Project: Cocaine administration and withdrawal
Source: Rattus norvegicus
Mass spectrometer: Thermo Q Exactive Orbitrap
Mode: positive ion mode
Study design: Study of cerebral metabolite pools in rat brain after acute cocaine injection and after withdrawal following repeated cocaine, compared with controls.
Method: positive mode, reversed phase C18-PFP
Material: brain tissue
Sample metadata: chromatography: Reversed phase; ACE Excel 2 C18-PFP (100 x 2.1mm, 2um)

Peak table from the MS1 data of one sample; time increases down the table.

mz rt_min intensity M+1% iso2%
341.0 3.82 2.1e5 18 5
467.5 3.83 2.7e5 8 20
489.4 3.88 2.5e5 9 -
602.8 3.89 9.2e5 - -
319.0 3.89 9.0e5 - -
604.0 3.89 6.1e5 45 15
301.2 3.89 5.3e5 - -
320.0 3.89 4.5e5 27 9
302.2 3.89 3.8e5 - -
318.2 3.89 2.3e5 - -
619.9 3.89 1.6e5 58 -
303.2 3.89 1.5e5 31 -
324.3 3.89 1.4e5 - -
300.4 3.90 1.7e5 - -
196.0 3.90 2.7e5 - -
511.4 3.93 3.5e5 8 -
147.1 3.94 1.3e5 - -
212.0 3.95 2.2e5 - -
533.5 3.97 3.4e5 - -
220.0 3.98 1.8e5 17 -
366.3 4.01 1.2e6 23 4
555.5 4.01 2.6e5 14 -
577.4 4.04 2.4e5 - -
599.5 4.08 2.1e5 11 -
621.5 4.11 1.7e5 - -
139.2 4.12 3.3e5 10 -
212.1 4.13 5.4e5 - -
846.3 4.13 2.3e5 31 -
195.2 4.13 2.3e5 - -
213.0 4.13 1.8e5 19 -
840.6 4.13 1.7e5 - -
908.6 4.13 7.4e5 - -
909.3 4.14 3.6e5 - -
914.3 4.14 1.3e5 39 -
880.0 4.15 1.7e5 36 -
989.2 4.15 1.4e5 50 -
874.0 4.15 1.3e5 - -
879.4 4.15 1.3e5 - -
665.9 4.17 1.9e5 - -
449.8 4.17 1.8e5 11 -
426.3 4.17 1.3e5 28 -
811.8 4.19 1.7e5 - -
464.5 4.20 2.2e5 - -
806.0 4.20 1.5e5 - -
932.7 4.22 6.5e5 18 7
479.2 4.22 1.8e5 - -
933.2 4.23 6.0e5 6 -
932.2 4.23 4.8e5 - -
869.9 4.23 1.4e5 - -
999.3 4.24 1.6e5 - -
493.9 4.25 2.0e5 - -
508.6 4.27 3.2e5 - -
523.2 4.29 2.3e5 9 15
95.5 4.30 1.3e5 - -
181.1 4.32 4.2e5 - -
538.0 4.32 3.0e5 - -
198.1 4.32 2.1e5 - -
96.8 4.34 2.1e6 - -
552.6 4.34 3.2e5 - -
567.7 4.35 1.3e5 - -
567.2 4.36 2.2e5 - -
582.0 4.37 2.6e5 - -
596.5 4.39 1.4e5 - -
626.0 4.43 1.8e5 - -
871.5 4.49 1.6e5 - -
242.0 4.51 2.1e6 14 7
225.2 4.51 9.6e5 - -
256.0 4.51 2.3e5 - -
465.1 4.51 1.7e5 - -
256.8 4.51 1.6e5 - -
247.2 4.51 1.4e5 20 -
226.1 4.52 1.2e6 - -
209.2 4.52 4.2e5 25 -
227.1 4.52 3.6e5 19 -
199.2 4.52 3.5e5 22 -
192.2 4.58 1.3e5 20 -
223.1 4.64 1.3e5 - -
256.0 4.73 5.1e5 16 10
239.2 4.73 2.5e5 15 9
818.0 4.74 1.6e5 - -
158.2 4.75 7.0e5 11 -
396.0 4.77 2.3e5 17 -
279.2 4.80 2.7e5 21 -
927.6 4.84 1.7e5 - -
966.0 4.84 2.1e5 - -
972.3 4.84 1.9e5 - -
921.7 4.84 1.9e5 - -
974.7 4.84 1.7e5 - -
950.0 4.84 1.7e5 - -
991.4 4.84 1.3e5 - -
827.1 4.87 1.3e5 - -
225.2 4.88 4.6e5 18 -
95.7 4.88 1.8e5 - -
374.8 4.94 2.1e5 28 -
209.2 4.97 7.6e5 15 4
468.2 5.00 3.5e5 30 6
300.1 5.05 1.3e5 27 -
271.2 5.06 1.5e5 23 -
598.9 5.06 1.3e5 31 -
330.1 5.07 3.1e5 18 -
